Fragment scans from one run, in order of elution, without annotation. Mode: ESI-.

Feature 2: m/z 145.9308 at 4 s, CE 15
m/z;int
87.437;100

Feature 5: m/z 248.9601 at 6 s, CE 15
m/z;int
135.915;58
168.861;58
169.876;100
184.868;91
218.861;76

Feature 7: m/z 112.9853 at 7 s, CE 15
m/z;int
97.930;26
99.926;100

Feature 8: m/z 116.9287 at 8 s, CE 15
m/z;int
100.933;100

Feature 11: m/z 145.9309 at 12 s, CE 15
m/z;int
61.427;100
120.961;57
142.893;83

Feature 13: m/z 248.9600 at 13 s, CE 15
m/z;int
112.986;39
116.928;78
123.871;69
136.920;67
180.915;100

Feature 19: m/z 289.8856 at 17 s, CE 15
m/z;int
86.979;53
89.025;63
165.906;100
170.949;50
207.861;68
209.877;45
223.954;66
227.879;23
227.884;89
242.883;58

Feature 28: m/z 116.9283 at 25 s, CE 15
m/z;int
100.926;100

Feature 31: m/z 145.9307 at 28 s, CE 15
m/z;int
95.510;100

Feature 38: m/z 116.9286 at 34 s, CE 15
m/z;int
99.926;100

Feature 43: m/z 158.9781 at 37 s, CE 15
m/z;int
70.997;15
86.995;40
114.989;100
115.997;66
116.986;23

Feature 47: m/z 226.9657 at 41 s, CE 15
m/z;int
94.922;38
119.037;30
151.050;34
163.062;46
168.078;100
170.893;66
181.071;16
181.076;69
181.984;39

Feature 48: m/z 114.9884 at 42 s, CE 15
m/z;int
52.978;100
70.041;91

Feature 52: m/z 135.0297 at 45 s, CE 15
m/z;int
75.007;30
99.926;80
135.029;100

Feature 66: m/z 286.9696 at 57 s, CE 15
m/z;int
96.021;9
97.055;5
124.016;41
127.920;7
136.941;5
155.950;6
167.021;100
167.882;10
168.024;20
180.065;4
191.022;5

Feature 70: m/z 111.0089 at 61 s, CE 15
m/z;int
106.250;100

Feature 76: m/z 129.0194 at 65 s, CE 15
m/z;int
73.740;100

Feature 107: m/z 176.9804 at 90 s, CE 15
m/z;int
66.009;32
83.026;55
108.046;64
110.035;45
122.021;52
122.026;43
123.004;47
123.025;32
124.013;32
132.991;49
133.054;49
135.034;87
135.912;57
136.922;53
137.048;100
151.042;57
166.011;70

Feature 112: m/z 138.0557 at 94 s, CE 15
m/z;int
56.366;69
118.190;42
123.028;100
138.053;97

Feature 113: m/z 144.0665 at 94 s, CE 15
m/z;int
90.037;100

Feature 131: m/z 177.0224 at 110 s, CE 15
m/z;int
108.015;25
122.036;100
132.991;85
134.915;36
162.975;30

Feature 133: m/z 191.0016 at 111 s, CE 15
m/z;int
72.993;25
87.007;16
96.959;18
101.063;38
110.037;100
111.008;30
135.008;16
137.023;50
138.001;12
138.031;98
144.044;25
149.010;32
165.978;12
180.029;89

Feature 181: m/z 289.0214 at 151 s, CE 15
m/z;int
109.030;6
122.037;18
123.044;8
135.045;15
137.061;14
161.061;6
163.076;84
164.080;81
165.055;7
165.083;11
194.059;5
207.066;91
208.070;100
209.071;13
209.081;44
210.085;11
289.018;7

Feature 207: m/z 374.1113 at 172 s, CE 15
m/z;int
96.959;24
98.027;24
107.050;23
113.025;21
132.908;20
133.053;31
163.038;35
171.055;23
176.029;22
177.907;31
179.074;27
183.059;26
197.035;31
197.042;32
202.021;26
202.115;27
237.064;20
243.838;21
247.061;55
274.075;22
283.996;26
285.111;30
292.083;39
292.154;100
293.152;31
293.160;24
294.160;37
374.111;25

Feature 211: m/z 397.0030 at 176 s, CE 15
m/z;int
107.050;31
187.007;100
188.011;7

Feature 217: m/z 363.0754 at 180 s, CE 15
m/z;int
106.982;19
121.053;41
125.094;29
153.017;18
159.046;69
160.019;22
165.018;25
167.035;56
170.083;32
175.075;36
180.043;25
187.010;28
189.058;43
191.907;21
192.080;67
193.049;35
193.086;22
205.090;31
207.066;23
209.083;85
211.095;24
219.031;22
222.092;70
223.095;25
237.115;38
283.117;25
319.191;64
363.073;100

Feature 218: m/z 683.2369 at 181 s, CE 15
m/z;int
125.940;12
187.007;100
193.051;8
202.112;8
212.002;8
231.933;15
233.040;12
256.041;7
262.077;8
265.106;11
302.947;13
303.023;12
305.096;19
353.052;11
357.869;8
384.105;12
402.993;8
403.134;7
461.059;7
504.124;11
509.856;8
510.158;9
511.122;41
555.046;11
556.091;8
571.125;9
604.101;8
614.024;11

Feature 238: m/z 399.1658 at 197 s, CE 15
m/z;int
84.053;22
86.003;27
96.959;35
115.003;20
118.065;28
136.076;20
173.097;21
173.964;33
175.076;25
182.017;49
187.007;21
187.112;43
196.050;46
204.069;100
207.102;30
207.137;31
208.007;20
220.099;51
225.147;29
255.768;24
256.871;30
258.118;30
264.087;99
265.087;39
333.140;59
334.146;26
355.169;22
383.135;25

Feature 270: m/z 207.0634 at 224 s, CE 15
m/z;int
91.034;31
117.033;33
117.936;33
118.992;48
131.046;100
135.045;37
161.060;93
162.061;30
207.066;26

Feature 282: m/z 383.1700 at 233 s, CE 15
m/z;int
96.960;100
209.047;9
225.870;5
320.186;4
344.414;5

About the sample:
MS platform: Waters SYNAPT G2-S
